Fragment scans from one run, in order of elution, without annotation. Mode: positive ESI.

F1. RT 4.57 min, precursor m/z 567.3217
133.0843   67
177.1114   68
565.3218   647
567.3174   1000

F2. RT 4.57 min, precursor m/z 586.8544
103.0742   706
133.0856   810
144.0766   1000
147.1011   395
151.0818   473
166.0886   414
173.0969   359
177.1124   345

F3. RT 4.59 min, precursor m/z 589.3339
133.0871   51
144.0757   39
151.0811   37
233.0743   73
567.6407   90
586.8301   54
589.3290   1000

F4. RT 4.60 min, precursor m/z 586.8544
133.0851   465
144.0734   575
147.1021   1000
151.0866   640
277.0995   548
567.3097   531

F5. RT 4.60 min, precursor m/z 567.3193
277.1005   52
375.2022   51
525.2905   64
565.3130   247
565.6378   135
567.3138   1000

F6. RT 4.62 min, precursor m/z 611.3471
103.0762   33
133.0838   24
144.0768   27
147.0999   23
191.1308   20
251.0789   16
567.6432   16
608.3290   24
608.8271   27
609.3455   21
611.3448   1000

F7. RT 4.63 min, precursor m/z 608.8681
103.0760   921
133.0831   1000
144.0762   859
147.0994   547
151.0833   817
166.0924   609
177.1112   989

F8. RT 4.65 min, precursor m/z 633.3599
103.0733   27
188.1023   29
631.3539   41
633.3569   1000

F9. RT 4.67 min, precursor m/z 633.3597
103.0758   61
129.0703   52
144.0757   63
611.6599   54
633.3559   1000

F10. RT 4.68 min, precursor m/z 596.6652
119.0478   73
133.0871   46
147.0435   1000
148.0468   120
165.0526   55
166.0950   54
177.1136   60
184.0708   78
287.0550   349
288.0622   48
291.0859   144
438.2367   69
470.2682   52
481.2504   45
594.6608   52
594.9847   57
596.6621   154

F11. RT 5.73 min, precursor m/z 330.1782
125.1076   286
126.1108   63
128.0263   169
130.0225   50
138.1345   50
142.1330   191
153.0209   566
154.0240   71
154.1567   63
155.0173   295
159.1621   76
160.0744   76
167.1283   157
169.0887   73
170.0478   1000
171.0463   150
172.0451   277
178.0142   181
180.0134   60
184.1545   203
185.1644   58
195.0405   244
196.0409   47
197.0383   90
236.0818   61
254.1655   47
278.1202   83
294.1506   48
296.1478   54
303.2585   55
319.1407   71
330.1785   51

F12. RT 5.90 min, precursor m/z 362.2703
109.1027   39
126.0516   101
183.1761   74
240.2326   1000
241.2351   102
262.2151   292
270.1764   32
278.1779   32
307.2731   559
314.2014   43
337.2545   44
353.2486   45
355.2632   83

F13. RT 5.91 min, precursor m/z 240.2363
95.0845   515
109.1011   382
159.0565   267
183.1743   1000
184.1771   236
198.1048   290

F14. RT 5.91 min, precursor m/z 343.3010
95.0863   31
109.1018   41
183.1745   188
240.2350   1000
240.7421   54
241.2365   411
242.2383   38

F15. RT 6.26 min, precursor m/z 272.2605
104.0710   174
272.2581   1000

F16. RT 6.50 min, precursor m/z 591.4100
171.0989   61
213.1134   46
401.2206   67
591.4068   1000

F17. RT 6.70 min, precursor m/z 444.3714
95.0847   82
99.0442   128
109.1006   93
115.9636   52
121.1010   64
123.1171   114
133.1009   79
147.1159   74
153.0885   45
161.1308   49
165.1620   41
245.2260   171
246.2311   56
263.2363   141
264.2355   38
307.2641   1000
308.2665   376
309.2737   74
323.2530   42
325.2761   217
326.2728   51
399.1687   40
444.3700   605

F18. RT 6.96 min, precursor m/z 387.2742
254.2482   108
387.2704   1000

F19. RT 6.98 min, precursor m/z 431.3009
225.1527   30
243.1653   77
269.1781   104
287.1875   209
288.1902   67
305.1989   58
349.1350   106
350.1386   41
351.1324   38
367.1468   149
368.1469   46
369.1408   38
385.1503   70
387.1525   63
396.1600   28
405.1593   84
423.1709   49
431.2979   1000

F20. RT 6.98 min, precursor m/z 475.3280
351.1303   38
352.1382   25
369.1404   81
370.1488   33
387.1512   82
388.1508   28
405.1607   198
406.1638   74
423.1686   101
428.1764   23
473.3474   28
475.3238   1000

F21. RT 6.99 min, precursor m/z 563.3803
400.2549   31
561.3271   107
561.3937   57
563.3757   1000

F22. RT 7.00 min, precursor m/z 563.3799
561.3246   135
561.3889   58
563.3726   1000

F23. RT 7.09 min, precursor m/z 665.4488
355.1535   135
665.4450   1000

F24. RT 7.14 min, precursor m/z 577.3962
575.3180   18
577.3929   1000

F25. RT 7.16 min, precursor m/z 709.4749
707.4557   27
709.4709   1000

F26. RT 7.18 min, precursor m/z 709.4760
709.4708   1000

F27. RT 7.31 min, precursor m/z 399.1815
133.0864   31
142.9370   44
282.2797   1000
283.2816   140
399.1794   190

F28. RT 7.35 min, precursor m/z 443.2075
142.9369   160
193.0680   39
317.0982   22
323.2476   27
363.2461   109
383.1505   26
443.2038   1000

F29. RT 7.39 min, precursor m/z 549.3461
151.0830   92
258.2756   79
546.3392   50
547.2645   59
547.3791   94
549.3419   1000

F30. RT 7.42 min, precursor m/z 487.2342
142.9378   173
195.0618   26
319.2197   30
365.1477   94
367.2805   74
383.1537   129
384.1613   27
401.1662   130
402.1654   65
407.2728   50
408.2771   31
419.1767   234
420.1752   54
437.1914   61
438.1875   38
484.3039   23
487.2309   1000

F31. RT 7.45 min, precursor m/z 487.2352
133.0869   77
142.9376   70
177.1108   67
239.1479   87
365.1424   262
366.1469   65
367.2816   89
383.1554   174
384.1639   122
401.1666   272
402.1694   117
407.2734   88
419.1757   516
420.1808   131
437.1869   255
442.1884   59
487.2291   1000

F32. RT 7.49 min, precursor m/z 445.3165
365.1506   37
383.1531   46
401.1607   44
419.1810   101
437.1949   45
445.3141   1000

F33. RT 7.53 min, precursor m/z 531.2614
142.9402   60
411.3057   82
412.3056   45
451.2932   64
529.3702   61
531.2594   1000

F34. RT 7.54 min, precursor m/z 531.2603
142.9425   47
411.3109   191
451.2997   51
529.3648   41
531.2573   1000

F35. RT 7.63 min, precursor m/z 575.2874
455.3356   69
456.3359   26
495.3258   27
529.8074   18
573.3911   45
575.2829   1000

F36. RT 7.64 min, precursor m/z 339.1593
142.9394   36
296.2939   1000
297.2969   115

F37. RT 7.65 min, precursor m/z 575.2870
142.9425   19
455.3310   88
456.3336   20
471.3386   28
495.3233   28
573.3938   107
575.2825   1000

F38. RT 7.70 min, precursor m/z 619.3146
239.0853   9
499.3608   75
500.3654   21
539.3505   17
617.4252   294
619.3112   1000

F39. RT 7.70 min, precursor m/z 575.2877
133.0861   35
455.3351   83
573.3973   921
575.2856   1000

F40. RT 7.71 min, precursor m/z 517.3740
309.2774   67
514.3708   97
515.3066   106
515.3624   67
515.8128   55
517.3700   1000

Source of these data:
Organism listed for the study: Homo sapiens
MS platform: maXis
Run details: material: child mattress dust
Study: Mattress Dust
Tags: asthma
